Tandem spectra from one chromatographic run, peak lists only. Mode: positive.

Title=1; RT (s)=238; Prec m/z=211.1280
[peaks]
105.0322 0.212
105.0721 0.237
106.0420 0.246
109.1071 0.280
117.0557 0.297
129.0905 0.313
135.1162 0.559
141.0907 0.229
149.0593 0.398
151.0421 0.280
153.0901 0.365
175.1487 0.195
179.0522 0.178
194.1277 0.186
195.0834 0.186
195.1195 0.186
206.0621 0.229
211.1309 1.000

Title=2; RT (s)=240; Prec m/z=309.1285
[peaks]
95.0863 0.074
123.0825 0.067
125.0611 0.084
127.0780 0.067
129.0952 0.074
131.0826 0.084
148.1196 0.064
159.0812 0.064
189.1191 0.067
195.0586 0.086
212.1443 0.081
223.1342 0.067
238.0808 0.084
240.0330 0.095
291.1910 0.081
292.2062 0.067
293.2249 0.076
309.1290 1.000

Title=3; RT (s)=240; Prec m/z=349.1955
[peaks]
113.0678 0.258
139.1114 0.323
141.1293 0.185
153.0928 0.234
175.0738 0.202
177.0568 0.185
189.1273 0.242
193.1581 0.210
209.1326 0.210
249.1080 0.194
251.1805 0.210
261.0664 0.258
261.1565 0.185
305.1323 0.210
333.2044 0.314
342.9621 0.306
347.1675 0.258
349.1992 1.000

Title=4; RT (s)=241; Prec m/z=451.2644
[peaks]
99.0476 0.126
133.0693 0.122
151.0840 0.148
155.0880 0.130
175.1120 0.130
177.1073 0.130
197.1252 0.119
207.1475 0.122
309.1483 0.144
335.1800 0.289
336.1906 0.248
344.1621 0.130
379.2272 0.144
431.2714 0.219
434.2341 0.122
449.2064 0.152
449.2507 0.285
451.2639 1.000

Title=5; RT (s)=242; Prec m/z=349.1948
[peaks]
99.0436 0.114
113.0574 0.181
117.0862 0.114
145.1032 0.107
163.0722 0.085
167.1048 0.140
206.0969 0.089
223.0898 0.129
290.1845 0.133
293.1673 0.092
297.1806 0.100
311.1313 0.129
311.2262 0.100
314.2196 0.118
332.1254 0.096
333.2005 0.100
347.1884 0.159
349.1974 1.000

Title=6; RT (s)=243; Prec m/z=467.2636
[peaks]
121.0409 0.281
143.1023 0.153
167.0662 0.254
168.0716 0.159
171.1007 0.175
175.1095 0.190
189.1303 0.164
251.1234 0.381
252.1254 0.265
261.1098 0.302
283.1545 0.249
291.1624 0.175
392.1924 0.196
402.2179 0.217
409.2216 0.175
448.2532 0.201
465.2407 0.296
467.2627 1.000

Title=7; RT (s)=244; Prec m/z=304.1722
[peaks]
113.0612 1.000
114.0612 0.200
121.0103 0.194
121.0739 0.181
121.0958 0.142
132.0331 0.187
137.0606 0.639
138.0614 0.187
165.0493 0.213
168.1027 0.135
171.1209 0.155
191.0992 0.129
203.0154 0.142
229.1300 0.232
267.1547 0.194
267.1807 0.168
268.2006 0.148
286.1092 0.200

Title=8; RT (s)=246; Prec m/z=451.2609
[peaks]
117.0515 0.137
209.0759 0.183
247.1692 0.125
267.1129 0.149
279.1503 0.137
291.1592 0.141
309.1685 0.232
318.0397 0.187
330.1716 0.125
331.1530 0.133
375.2196 0.137
379.2578 0.125
393.2313 0.166
399.1000 0.133
415.2636 0.133
431.2534 0.137
433.2047 0.158
451.2663 1.000

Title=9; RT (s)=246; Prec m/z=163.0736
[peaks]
105.0339 0.646
143.0541 0.183
145.0523 0.068
163.0732 1.000

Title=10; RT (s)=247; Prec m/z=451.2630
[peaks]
107.0862 0.151
138.0421 0.137
155.1097 0.155
192.1128 0.169
228.1276 0.146
239.1754 0.151
251.1202 0.155
291.1565 0.155
309.1670 0.324
322.1543 0.192
328.1945 0.151
335.1823 0.164
390.9810 0.142
420.1776 0.142
433.2593 0.169
449.2144 0.178
449.2506 0.343
451.2626 1.000

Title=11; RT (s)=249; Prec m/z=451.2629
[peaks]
139.0503 0.139
161.0717 0.167
167.1097 0.144
191.1043 0.167
221.8183 0.158
235.0240 0.148
235.1370 0.148
247.1598 0.144
252.1282 0.144
257.0789 0.144
317.2128 0.182
333.2001 0.148
335.1795 0.177
375.3547 0.148
398.3206 0.182
433.2351 0.163
449.2471 0.636
451.2685 1.000

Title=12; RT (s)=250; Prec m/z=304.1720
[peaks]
111.1173 0.151
112.0429 0.146
113.0593 1.000
114.0629 0.239
121.0647 0.244
123.1133 0.161
137.0571 0.185
141.0912 0.132
143.1104 0.161
153.0951 0.137
185.1686 0.137
198.0906 0.127
245.1380 0.141
269.0841 0.132
269.1070 0.122
269.2105 0.181
284.1800 0.132
286.1810 0.127

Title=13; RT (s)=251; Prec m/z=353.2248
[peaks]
99.0671 0.192
133.0989 0.180
155.1124 0.163
159.0760 0.140
181.1234 0.163
182.1379 0.174
195.0973 0.140
195.1182 0.145
205.1170 0.157
217.1183 0.151
251.0665 0.128
291.1582 0.134
291.2058 0.151
291.2432 0.186
300.1086 0.145
337.1958 0.157
351.2104 0.215
353.2300 1.000

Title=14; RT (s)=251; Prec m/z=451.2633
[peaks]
153.0163 0.167
157.1029 0.163
180.1037 0.163
184.0688 0.163
221.1127 0.207
249.1454 0.236
283.1972 0.177
284.1532 0.153
306.1625 0.172
352.1876 0.158
359.1620 0.167
412.6560 0.172
415.2312 0.163
431.2267 0.192
433.2209 0.177
449.2030 0.232
449.2535 0.714
451.2646 1.000

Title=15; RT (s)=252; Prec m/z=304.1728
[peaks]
113.0586 1.000
123.1134 0.180
129.0928 0.258
135.0868 0.211
137.0622 0.367
138.0611 0.195
141.0914 0.219
181.0940 0.219
226.0888 0.281
227.0270 0.164
229.0720 0.156
239.1490 0.172
247.0752 0.203
257.2033 0.250
260.2368 0.188
261.0406 0.156
273.1109 0.172
284.1735 0.188

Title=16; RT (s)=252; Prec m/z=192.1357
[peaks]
93.0678 0.216
101.0833 0.203
111.0398 0.144
119.0508 0.340
161.0590 0.190
175.1072 0.177
192.1352 1.000

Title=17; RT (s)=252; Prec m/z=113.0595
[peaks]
104.0297 0.345
104.8988 0.636
113.0599 1.000

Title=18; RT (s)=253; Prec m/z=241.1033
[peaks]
106.0359 0.268
110.0682 0.158
120.1113 0.111
163.0796 0.216
164.0780 0.147
171.0717 0.189
189.9991 0.153
196.0862 0.142
198.2225 0.147
223.0954 0.068
235.0086 0.126
241.1040 1.000

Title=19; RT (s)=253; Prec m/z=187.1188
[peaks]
98.0687 0.129
105.0313 0.120
142.0960 0.105
153.0877 0.096
159.1036 0.086
169.1158 0.100
171.1002 0.110
187.1189 1.000

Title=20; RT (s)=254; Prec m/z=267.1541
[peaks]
81.0636 0.159
99.0451 0.165
127.1048 0.135
170.1325 0.147
181.0537 0.118
181.0832 0.118
185.1171 0.135
187.0350 0.129
193.7755 0.165
209.0862 0.147
213.1197 0.159
221.1482 0.135
223.1369 0.135
227.9550 0.129
231.1372 0.188
239.0895 0.182
249.1462 0.182
267.1557 1.000

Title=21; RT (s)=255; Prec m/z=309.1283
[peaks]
91.0560 0.098
123.0450 0.091
135.0777 0.108
138.0636 0.105
153.0880 0.101
169.0877 0.115
177.1285 0.105
183.0990 0.094
194.1337 0.087
205.1089 0.105
223.1701 0.129
226.0622 0.118
247.1695 0.118
273.1771 0.105
289.1608 0.112
291.1996 0.112
293.2013 0.112
309.1299 1.000

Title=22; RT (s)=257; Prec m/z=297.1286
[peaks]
104.1032 0.123
115.0632 0.118
123.0807 0.185
123.1271 0.149
147.0821 0.113
152.1216 0.123
163.0726 0.138
165.0188 0.118
165.1262 0.144
195.1372 0.149
201.1698 0.128
211.1020 0.118
239.1192 0.174
253.1737 0.118
259.1723 0.133
279.1546 0.169
279.1969 0.164
297.1310 1.000

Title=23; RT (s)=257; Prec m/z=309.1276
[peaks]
89.9347 0.649
96.0796 0.757
141.0848 0.865
141.1653 1.000
143.1074 0.730
149.0960 0.946
151.0722 0.622
165.0930 0.649
167.0974 0.730
167.1386 0.973
180.0217 0.730
197.1313 0.865
223.0933 0.703
257.1501 0.730
275.1233 0.784
275.1926 0.811
291.1784 0.649
291.2446 0.784

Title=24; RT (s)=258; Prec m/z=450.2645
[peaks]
132.0858 0.257
183.1053 0.274
189.1142 0.389
227.1297 0.912
245.1389 0.991
246.1433 0.372
251.1400 0.354
275.1957 0.283
309.1257 0.292
309.1677 0.274
338.1595 0.283
351.2333 0.283
352.2189 0.274
397.2263 0.460
415.2299 1.000
416.2431 0.584
422.7103 0.398
431.2863 0.292

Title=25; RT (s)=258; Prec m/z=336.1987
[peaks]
109.0971 0.102
113.0604 1.000
114.0634 0.224
154.0260 0.095
168.0770 0.143
177.0943 0.116
181.1026 0.092
195.1231 0.092
207.0532 0.109
216.0143 0.143
217.0722 0.099
236.0424 0.112
237.1144 0.116
242.0928 0.119
295.1590 0.116
319.1959 0.119
320.9881 0.105
336.1938 0.187

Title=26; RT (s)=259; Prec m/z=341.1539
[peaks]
107.0823 0.103
109.0698 0.130
135.0522 0.096
137.0941 0.092
148.1172 0.100
151.1059 0.100
155.0655 0.103
163.0757 0.115
167.1063 0.176
227.0937 0.100
239.1298 0.103
243.1376 0.100
244.1012 0.100
269.0747 0.096
277.1775 0.142
307.1869 0.161
326.2500 0.100
341.1582 1.000

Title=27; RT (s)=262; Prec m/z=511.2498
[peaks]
197.0774 0.287
208.1487 0.295
223.1311 0.287
227.1261 0.312
249.1062 0.443
257.1395 0.385
263.1201 0.254
263.2816 0.254
267.1214 0.533
267.1930 0.328
271.2120 0.279
305.1392 0.254
317.1418 0.303
324.1562 0.271
346.6822 0.279
429.1866 0.262
445.2469 0.279
511.2509 1.000

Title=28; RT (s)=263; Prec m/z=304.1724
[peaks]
113.0600 1.000
113.1417 0.179
123.0425 0.193
127.1069 0.166
137.0555 0.290
143.0804 0.172
197.0184 0.159
209.0602 0.207
213.0875 0.166
218.0670 0.255
242.2095 0.200
245.1191 0.186
257.0975 0.172
262.2256 0.186
265.1457 0.200
268.1048 0.207
276.1500 0.297
281.1096 0.166

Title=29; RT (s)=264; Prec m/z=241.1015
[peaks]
105.0210 0.146
107.0471 0.178
124.1140 0.127
159.1010 0.153
162.0611 0.223
163.1073 0.146
165.1279 0.146
205.1168 0.217
206.1106 0.217
209.9710 0.102
220.1038 0.178
222.0285 0.127
223.1188 0.102
241.1039 1.000

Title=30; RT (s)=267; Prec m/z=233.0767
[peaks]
99.0793 0.250
113.9697 0.222
121.0431 0.343
135.1194 0.139
151.0658 0.306
152.9600 0.213
205.0491 0.194
210.0987 0.231
215.1660 0.139
216.1633 0.259
217.0925 0.213
233.0771 1.000

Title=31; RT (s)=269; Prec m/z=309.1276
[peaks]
100.0219 0.083
117.0816 0.079
127.1068 0.077
149.0943 0.085
166.0993 0.085
166.9537 0.109
168.0686 0.066
185.0223 0.066
207.1327 0.075
211.1698 0.156
223.0192 0.160
275.1583 0.073
275.1989 0.092
280.0824 0.070
291.2064 0.109
293.1744 0.070
293.2114 0.090
309.1288 1.000

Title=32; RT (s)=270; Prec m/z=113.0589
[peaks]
78.9052 0.068
113.0598 1.000

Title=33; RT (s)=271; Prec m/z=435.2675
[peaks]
143.1094 0.102
147.0432 0.062
153.0881 0.076
179.0766 0.069
179.1033 0.074
195.0898 0.076
205.1489 0.065
229.1147 0.060
265.1018 0.069
281.1406 0.081
293.1381 0.081
296.1516 0.062
309.1008 0.085
380.1819 0.067
389.2321 0.072
418.2668 0.067
433.2545 0.099
435.2699 1.000

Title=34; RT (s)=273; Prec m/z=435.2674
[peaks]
123.0474 0.738
167.0587 0.857
175.0780 0.715
177.0545 0.691
205.0807 0.715
235.1315 0.667
245.1342 0.785
249.0677 0.857
266.1596 0.715
272.1252 0.667
316.1575 0.715
318.2111 0.715
321.1451 0.809
354.0751 0.691
394.1118 0.738
398.2024 0.691
419.2250 0.738
433.2551 1.000

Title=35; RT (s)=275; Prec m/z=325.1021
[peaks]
99.0474 0.188
143.0687 0.238
159.1173 0.262
162.9677 0.181
163.0313 0.206
172.9784 0.244
184.1350 0.206
185.0662 0.344
185.0875 0.281
187.0324 0.188
194.0697 1.000
207.0555 0.337
225.0652 0.413
247.0283 0.188
275.0759 0.269
288.1859 0.181
306.1732 0.194
325.1046 0.856

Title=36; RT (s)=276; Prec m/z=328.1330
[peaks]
99.0396 0.073
113.0598 1.000
113.1293 0.060
185.0617 0.067
185.0904 0.074
187.0245 0.064
191.1485 0.054
194.0658 0.057
196.0613 0.045
207.0544 0.152
212.0893 0.059
231.0557 0.097
275.2018 0.047
279.1572 0.062
308.8416 0.050
311.2053 0.045
311.2507 0.045
328.1351 0.126

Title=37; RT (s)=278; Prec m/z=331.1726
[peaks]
85.1021 0.207
99.0791 0.193
113.0603 1.000
113.0810 0.244
114.0632 0.230
167.0684 0.193
183.0853 0.185
187.0977 0.215
214.0803 0.215
214.9845 0.193
226.1516 0.185
240.2464 0.304
253.1187 0.237
262.2517 0.215
277.2203 0.193
278.2193 0.237
295.2059 0.193
321.1476 0.341

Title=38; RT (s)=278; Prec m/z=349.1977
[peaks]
99.0870 0.106
112.0831 0.091
113.0584 1.000
113.0931 0.116
114.0629 0.147
115.0734 0.097
123.0382 0.078
152.0547 0.112
173.1329 0.069
176.9851 0.091
221.1157 0.072
243.2523 0.072
288.9267 0.072
313.1891 0.072
315.1870 0.109
330.1859 0.069
331.2036 0.091
349.1994 0.225

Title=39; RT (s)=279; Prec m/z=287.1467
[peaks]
99.1029 0.064
113.0603 1.000
114.0614 0.111
114.0843 0.086
115.0584 0.075
128.0699 0.066
147.0670 0.061
165.1332 0.068
189.1272 0.077
193.1939 0.066
211.1069 0.073
240.2321 0.416
241.2350 0.239
242.1385 0.073
271.0807 0.064
273.0253 0.061
285.1253 0.105
285.2911 0.314

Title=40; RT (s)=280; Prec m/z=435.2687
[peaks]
109.0884 0.107
115.0627 0.114
135.1099 0.110
179.1003 0.110
189.1135 0.103
206.1176 0.146
213.0471 0.114
227.1295 0.132
241.1479 0.121
242.2873 0.103
243.1467 0.114
245.1353 0.210
245.1694 0.121
253.2138 0.107
384.2771 0.121
394.1699 0.121
399.2333 0.178
435.2710 1.000

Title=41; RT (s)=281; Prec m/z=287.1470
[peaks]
95.0826 0.046
97.0657 0.046
113.0600 1.000
113.0834 0.068
115.0565 0.053
135.0847 0.051
188.1292 0.049
209.0608 0.060
220.0986 0.079
229.1960 0.051
234.1591 0.060
240.2060 0.063
240.2325 0.114
241.2335 0.119
269.2024 0.056
270.2130 0.051
271.1927 0.056
285.2895 0.261

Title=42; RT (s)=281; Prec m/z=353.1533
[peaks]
107.0865 0.643
113.0594 0.619
119.0857 0.786
122.0772 0.715
147.1397 0.667
151.1110 0.667
163.1511 0.786
193.0918 0.833
209.1472 1.000
231.0570 0.858
267.0990 0.762
290.1505 0.952
293.1366 0.738
297.0948 0.738
301.1902 0.667
307.2269 0.881
335.2248 0.738
337.2008 0.667

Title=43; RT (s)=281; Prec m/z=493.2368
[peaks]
155.1078 0.180
183.0937 0.180
189.1083 0.175
204.0408 0.196
219.1395 0.185
235.1281 0.217
243.1409 0.159
249.1088 0.354
295.1825 0.164
331.1824 0.212
354.0821 0.196
370.2220 0.169
371.1690 0.180
437.2117 0.159
457.2256 0.164
473.2145 0.159
491.2855 0.233
493.2436 1.000

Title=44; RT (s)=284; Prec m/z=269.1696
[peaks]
99.0812 0.083
155.0705 0.077
189.0480 0.064
192.1023 0.074
193.1222 0.090
215.1542 0.077
223.1273 0.728
224.1317 0.090
225.1378 0.051
234.1457 0.080
245.0481 0.135
247.0912 0.051
247.9622 0.077
251.2027 0.112
253.2142 0.058
263.0460 0.103
266.0551 0.067
269.1703 1.000

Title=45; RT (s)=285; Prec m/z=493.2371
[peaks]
85.1022 0.109
105.0683 0.109
112.0832 0.109
165.1309 0.134
179.1405 0.118
198.1218 0.122
205.1233 0.130
211.0638 0.219
233.0895 0.126
265.1042 0.156
299.0854 0.122
323.9915 0.118
349.1713 0.113
392.2236 0.113
475.2353 0.134
491.2566 0.122
491.3009 0.248
493.2420 1.000

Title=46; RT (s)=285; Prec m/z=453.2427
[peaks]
105.0479 0.195
123.0362 0.158
137.1302 0.142
141.0631 0.205
161.1350 0.237
163.1434 0.142
174.1172 0.158
181.1157 0.163
205.0889 0.147
213.1695 0.147
217.0777 0.158
219.1099 0.147
223.1343 0.158
288.0916 0.184
327.2113 0.168
437.2407 0.153
451.2591 0.216
453.2495 1.000

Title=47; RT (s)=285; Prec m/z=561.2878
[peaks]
161.1350 0.301
165.0567 0.354
183.1340 0.301
227.1244 1.000
239.1084 0.301
245.1405 0.381
271.1729 0.319
313.1779 0.363
355.1733 0.336
355.2281 0.354
363.2428 0.336
413.1747 0.319
415.2340 0.354
420.2238 0.327
445.4533 0.336
547.7017 0.301
559.3275 0.611
559.4011 0.363

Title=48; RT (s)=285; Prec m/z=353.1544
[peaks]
107.0844 0.189
149.1004 0.243
151.0815 0.223
191.1099 0.162
194.1198 0.196
211.1622 0.230
231.0992 0.189
235.1005 0.236
251.0986 0.189
253.1508 0.209
270.1932 0.176
273.1639 0.162
289.2657 0.182
317.1766 0.203
331.6971 0.216
351.2098 0.304
351.2583 0.196
353.1579 1.000

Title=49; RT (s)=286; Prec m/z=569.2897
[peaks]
111.1173 0.187
163.1135 0.172
167.1110 0.177
189.1105 0.177
227.1215 0.151
248.9723 0.172
251.1231 0.227
270.1565 0.293
325.1639 0.192
381.2046 0.151
410.2199 0.212
469.2489 0.157
553.2651 0.162
555.2838 0.146
557.3197 0.177
558.2368 0.207
567.3381 0.227
569.2944 1.000

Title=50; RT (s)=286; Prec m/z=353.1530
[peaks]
141.1006 0.271
156.1060 0.303
179.1080 0.205
183.0958 0.172
189.1161 0.172
199.1345 0.221
205.0085 0.254
227.1347 0.344
247.0842 0.205
263.0615 0.188
269.0709 0.188
312.2484 0.213
315.1725 0.238
319.1055 0.238
334.2181 0.172
351.1701 0.303
351.2097 0.328
353.1537 1.000

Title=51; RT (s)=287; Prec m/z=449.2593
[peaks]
107.0853 0.154
109.1010 0.167
133.0991 0.145
139.1104 0.175
164.0986 0.149
179.0525 0.158
193.1664 0.140
201.1437 0.140
207.0642 0.162
211.1332 0.167
233.1502 0.140
237.1323 0.149
259.0464 0.149
387.2531 0.140
431.2542 0.241
432.2588 0.158
447.2694 0.197
449.2648 1.000

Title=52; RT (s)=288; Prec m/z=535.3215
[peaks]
107.0452 0.236
121.1021 0.213
167.0737 0.236
184.0973 0.299
189.1273 0.244
191.1044 0.291
193.0529 0.213
227.1262 0.244
261.1534 0.236
310.1483 0.260
315.0813 0.268
326.1853 0.244
382.2073 0.228
446.2520 0.236
473.4741 0.276
533.2657 0.354
533.3083 0.331
535.3228 1.000

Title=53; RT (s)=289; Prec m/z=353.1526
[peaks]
93.0699 0.357
149.0980 0.500
151.1109 0.371
153.0880 0.486
174.1435 0.343
178.1397 0.414
210.0755 0.471
253.1286 0.371
275.1621 0.371
280.2263 0.443
287.1932 0.414
301.0898 0.400
313.9336 0.343
335.1517 0.314
342.1698 0.571
351.1596 0.457
351.1846 0.343
351.2152 1.000

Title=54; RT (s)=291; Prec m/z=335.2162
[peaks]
137.0591 0.192
169.1212 0.177
175.1460 0.208
179.1110 0.223
182.1219 0.346
187.1332 0.215
206.0795 0.208
211.1707 0.185
213.0734 0.277
226.1787 0.192
242.1665 0.192
259.0559 0.177
263.1944 0.292
269.0681 0.208
288.1657 0.185
288.2336 0.238
333.2365 0.331
335.2175 1.000

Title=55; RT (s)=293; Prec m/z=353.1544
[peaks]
83.0862 0.122
101.0695 0.122
136.0632 0.160
154.1519 0.122
253.1795 0.113
265.1790 0.103
274.9807 0.099
276.1675 0.103
282.1400 0.094
283.1075 0.094
293.2151 0.103
305.0910 0.099
330.0274 0.113
333.1861 0.160
335.1374 0.131
351.1689 0.131
351.2182 0.103
353.1583 1.000

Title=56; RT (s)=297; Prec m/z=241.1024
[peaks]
99.0177 0.188
113.0595 0.383
149.0979 0.208
159.1039 0.123
163.0721 0.071
165.0972 0.188
181.1236 0.117
207.1387 0.143
223.1342 0.188
224.0961 0.149
225.1527 0.188
227.0572 0.201
241.1047 1.000

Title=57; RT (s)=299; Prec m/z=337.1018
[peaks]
111.0880 0.158
165.0283 0.152
181.1216 0.141
201.1660 0.147
209.1122 0.136
218.1290 0.136
231.0958 0.245
232.1657 0.114
251.1139 0.141
259.1711 0.130
272.1473 0.141
281.0899 0.174
284.1432 0.168
293.2110 0.120
321.1654 0.125
321.2082 0.120
335.2131 0.174
337.1043 1.000

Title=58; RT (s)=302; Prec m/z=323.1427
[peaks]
95.0865 0.853
143.1151 0.912
149.0982 0.647
155.1029 1.000
194.0617 0.559
201.1299 0.823
203.1373 0.647
224.1740 0.618
227.0576 0.676
244.2167 0.706
257.0538 0.970
258.1502 0.882
279.2141 0.853
292.2373 0.853
303.7881 0.618
304.2256 0.706
321.1623 0.706
321.2162 0.970

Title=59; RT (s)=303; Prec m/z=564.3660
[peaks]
103.0854 0.612
108.0924 0.714
189.1108 0.673
205.0887 0.653
227.1269 0.816
231.1203 0.653
253.1094 0.653
289.1605 0.632
309.1634 0.612
335.1551 0.673
359.2360 0.755
415.2415 0.755
491.2307 0.653
510.7041 0.612
517.3344 0.673
545.3409 0.632
559.5232 1.000
561.3693 0.755

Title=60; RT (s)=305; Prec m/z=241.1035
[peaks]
99.0810 0.286
107.0904 0.143
113.0600 0.232
199.1177 0.268
218.0318 0.196
223.1635 0.268
241.1051 1.000

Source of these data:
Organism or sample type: Homo sapiens
Acquired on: maXis
Time: Week 3
Material: skin swab, upper back
Method: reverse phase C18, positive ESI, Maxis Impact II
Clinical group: healthy
Data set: Lululemon clothes study
Repository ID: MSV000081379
